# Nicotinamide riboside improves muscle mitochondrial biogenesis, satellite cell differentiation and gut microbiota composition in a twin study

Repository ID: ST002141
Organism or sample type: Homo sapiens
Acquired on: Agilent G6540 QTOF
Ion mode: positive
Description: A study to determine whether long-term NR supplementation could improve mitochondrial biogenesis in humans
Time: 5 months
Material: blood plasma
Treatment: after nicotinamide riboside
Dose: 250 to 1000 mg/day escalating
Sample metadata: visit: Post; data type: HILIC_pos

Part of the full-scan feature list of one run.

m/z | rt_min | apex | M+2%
1194.822 | 0.42 | 4.0e5 | 34
1221.830 | 0.42 | 1.7e4 | -
1215.747 | 0.42 | 8.3e3 | 42
1226.806 | 0.42 | 4.3e3 | -
1192.800 | 0.42 | 2.7e3 | -
1210.819 | 0.42 | 2.6e3 | -
515.414 | 0.43 | 1.4e6 | 9
532.441 | 0.43 | 1.3e6 | 9
663.456 | 0.43 | 1.3e6 | 10
604.462 | 0.43 | 6.6e4 | 11
537.396 | 0.43 | 6.5e4 | 9
553.370 | 0.43 | 3.2e4 | 15
329.215 | 0.43 | 2.4e4 | -
707.492 | 0.43 | 1.8e4 | -
473.318 | 0.43 | 1.7e4 | -
621.312 | 0.43 | 1.6e4 | -
499.436 | 0.43 | 1.5e4 | -
560.463 | 0.43 | 1.3e4 | -
607.390 | 0.43 | 1.2e4 | -
647.459 | 0.43 | 7.7e3 | -
680.481 | 0.43 | 6.6e3 | -
546.453 | 0.43 | 6.5e3 | -
934.640 | 0.43 | 6.4e3 | -
721.507 | 0.43 | 5.9e3 | -
750.407 | 0.43 | 4.7e3 | -
801.554 | 0.43 | 3.8e3 | -
587.435 | 0.43 | 3.6e3 | -
347.225 | 0.43 | 3.5e3 | -
143.017 | 0.43 | 3.0e3 | -
752.409 | 0.43 | 2.8e3 | -
543.446 | 0.43 | 2.7e3 | -
551.329 | 0.43 | 2.6e3 | -
431.180 | 0.44 | 6.3e4 | 7
531.409 | 0.44 | 5.4e4 | -
429.373 | 0.44 | 1.7e4 | -
637.306 | 0.44 | 1.7e4 | -
654.333 | 0.44 | 1.5e4 | -
369.352 | 0.44 | 9.2e3 | -
566.411 | 0.44 | 8.4e3 | -
567.419 | 0.44 | 5.2e3 | -
530.312 | 0.44 | 4.8e3 | -
549.410 | 0.44 | 4.1e3 | -
279.160 | 0.44 | 4.0e3 | -
446.244 | 0.44 | 3.2e3 | -
585.272 | 0.45 | 7.0e5 | 7
338.343 | 0.45 | 5.7e5 | 4
226.181 | 0.45 | 7.5e4 | -
228.196 | 0.45 | 7.0e4 | -
622.308 | 0.45 | 5.3e4 | 16
244.191 | 0.45 | 2.7e4 | -
551.426 | 0.45 | 1.6e4 | -
714.369 | 0.45 | 1.4e4 | -
208.170 | 0.45 | 1.2e4 | -
742.401 | 0.45 | 1.1e4 | -
399.251 | 0.45 | 9.4e3 | -
269.227 | 0.45 | 9.0e3 | -
386.218 | 0.45 | 8.4e3 | -
149.023 | 0.45 | 6.8e3 | -
366.374 | 0.45 | 6.1e3 | -
694.330 | 0.45 | 6.0e3 | -
728.384 | 0.45 | 4.6e3 | -
254.212 | 0.45 | 4.6e3 | -
342.191 | 0.45 | 4.2e3 | -
896.297 | 0.45 | 3.0e3 | -
256.227 | 0.45 | 2.5e3 | -
630.328 | 0.45 | 2.4e3 | -
568.297 | 0.46 | 2.8e6 | 6
640.318 | 0.46 | 1.4e5 | 8
320.171 | 0.46 | 1.1e5 | -
816.423 | 0.46 | 7.8e4 | 11
584.264 | 0.46 | 7.4e4 | -
392.192 | 0.46 | 6.9e4 | -
299.140 | 0.46 | 4.5e4 | -
577.483 | 0.46 | 3.6e4 | -
281.248 | 0.46 | 2.4e4 | -
336.325 | 0.46 | 2.3e4 | -
575.466 | 0.46 | 1.9e4 | -
177.055 | 0.46 | 1.8e4 | -
595.308 | 0.46 | 1.7e4 | -
595.494 | 0.46 | 1.6e4 | -
436.218 | 0.46 | 1.5e4 | -
223.097 | 0.46 | 1.4e4 | -
380.337 | 0.46 | 1.3e4 | -
299.258 | 0.46 | 1.3e4 | -
579.497 | 0.46 | 1.1e4 | -
279.232 | 0.46 | 1.1e4 | -
464.213 | 0.46 | 9.5e3 | -
352.321 | 0.46 | 7.8e3 | -
524.271 | 0.46 | 7.5e3 | -
581.240 | 0.46 | 6.9e3 | -
354.336 | 0.46 | 6.6e3 | -
593.478 | 0.46 | 6.4e3 | -
450.234 | 0.46 | 6.3e3 | -
551.271 | 0.46 | 6.3e3 | -
297.243 | 0.46 | 6.2e3 | -
99.044 | 0.46 | 5.9e3 | -
475.298 | 0.46 | 5.9e3 | -
583.255 | 0.46 | 5.9e3 | -
312.159 | 0.46 | 5.8e3 | -
408.368 | 0.46 | 5.8e3 | -
430.244 | 0.46 | 5.6e3 | -
557.453 | 0.46 | 5.6e3 | -
619.492 | 0.46 | 5.1e3 | -
888.445 | 0.46 | 5.0e3 | -
591.461 | 0.46 | 4.8e3 | -
712.339 | 0.46 | 4.6e3 | -
617.476 | 0.46 | 4.4e3 | -
334.310 | 0.46 | 4.0e3 | -
401.267 | 0.46 | 3.7e3 | -
870.434 | 0.46 | 3.7e3 | -
368.315 | 0.46 | 3.6e3 | -
492.321 | 0.46 | 3.3e3 | -
347.172 | 0.46 | 3.1e3 | -
635.468 | 0.46 | 2.7e3 | -
282.277 | 0.46 | 2.5e3 | -
286.144 | 0.47 | 1.2e5 | -
198.186 | 0.47 | 8.4e4 | -
415.212 | 0.47 | 2.5e4 | -
424.364 | 0.47 | 1.8e4 | -
468.390 | 0.47 | 1.7e4 | -
249.207 | 0.47 | 8.9e3 | -
295.227 | 0.47 | 8.8e3 | -
556.297 | 0.47 | 7.7e3 | -
521.420 | 0.47 | 7.7e3 | -
158.154 | 0.47 | 7.6e3 | -
452.393 | 0.47 | 7.1e3 | -
698.359 | 0.47 | 6.3e3 | 17
326.305 | 0.47 | 5.8e3 | -
315.195 | 0.47 | 5.2e3 | -
836.465 | 0.47 | 4.8e3 | -
540.301 | 0.47 | 4.6e3 | -
496.275 | 0.47 | 4.4e3 | -
300.289 | 0.47 | 4.4e3 | -
163.076 | 0.47 | 4.3e3 | -
417.229 | 0.47 | 4.2e3 | -
313.238 | 0.47 | 3.8e3 | -
192.175 | 0.47 | 3.7e3 | -
303.144 | 0.47 | 3.4e3 | -
541.295 | 0.47 | 3.3e3 | -
639.530 | 0.47 | 3.1e3 | -
363.311 | 0.47 | 3.0e3 | -
277.216 | 0.47 | 2.5e3 | -
431.232 | 0.48 | 1.9e4 | -
432.238 | 0.48 | 1.5e4 | -
183.079 | 0.48 | 1.2e4 | -
512.415 | 0.48 | 1.2e4 | -
636.359 | 0.48 | 9.0e3 | -
233.176 | 0.48 | 8.5e3 | -
324.203 | 0.48 | 8.2e3 | -
556.442 | 0.48 | 7.4e3 | -
716.403 | 0.48 | 6.0e3 | -
672.380 | 0.48 | 5.4e3 | -
445.248 | 0.48 | 4.3e3 | -
600.468 | 0.48 | 4.0e3 | -
150.128 | 0.48 | 2.6e3 | -
178.159 | 0.48 | 2.4e3 | -
207.160 | 0.49 | 2.2e5 | -
387.194 | 0.49 | 1.1e5 | 4
224.186 | 0.49 | 3.5e4 | -
131.107 | 0.49 | 2.7e4 | -
73.065 | 0.49 | 2.2e4 | -
471.347 | 0.49 | 1.5e4 | -
200.165 | 0.49 | 1.4e4 | -
431.316 | 0.49 | 1.3e4 | -
109.101 | 0.49 | 6.6e3 | -
117.091 | 0.49 | 4.5e3 | -
127.112 | 0.49 | 4.1e3 | -
59.049 | 0.49 | 3.0e3 | -
182.058 | 0.50 | 2.3e4 | -
165.031 | 0.50 | 1.3e4 | -
338.181 | 0.50 | 1.2e4 | -
406.208 | 0.50 | 5.3e3 | -
470.260 | 0.50 | 4.7e3 | -
315.134 | 0.50 | 4.2e3 | -
512.271 | 0.50 | 4.0e3 | -
549.920 | 0.50 | 2.9e3 | -
514.286 | 0.51 | 8.4e4 | 5
266.161 | 0.51 | 4.0e4 | -
249.134 | 0.51 | 3.9e4 | -
655.317 | 0.51 | 1.5e4 | -
251.186 | 0.51 | 1.3e4 | -
436.255 | 0.51 | 7.8e3 | -
136.112 | 0.51 | 7.5e3 | -
762.413 | 0.51 | 6.4e3 | -
564.302 | 0.51 | 5.6e3 | -
615.459 | 0.51 | 5.6e3 | -
593.445 | 0.51 | 5.0e3 | -
536.271 | 0.51 | 3.6e3 | -
708.348 | 0.51 | 2.4e3 | -
637.470 | 0.52 | 6.1e3 | -
681.495 | 0.52 | 5.3e3 | -
659.486 | 0.52 | 5.3e3 | -
666.335 | 0.52 | 2.9e3 | -
452.214 | 0.53 | 4.3e3 | -
703.509 | 0.53 | 3.9e3 | -
747.537 | 0.53 | 3.7e3 | -
111.117 | 0.53 | 3.5e3 | -
725.522 | 0.53 | 3.3e3 | -
153.128 | 0.53 | 3.1e3 | -
796.398 | 0.53 | 2.6e3 | -
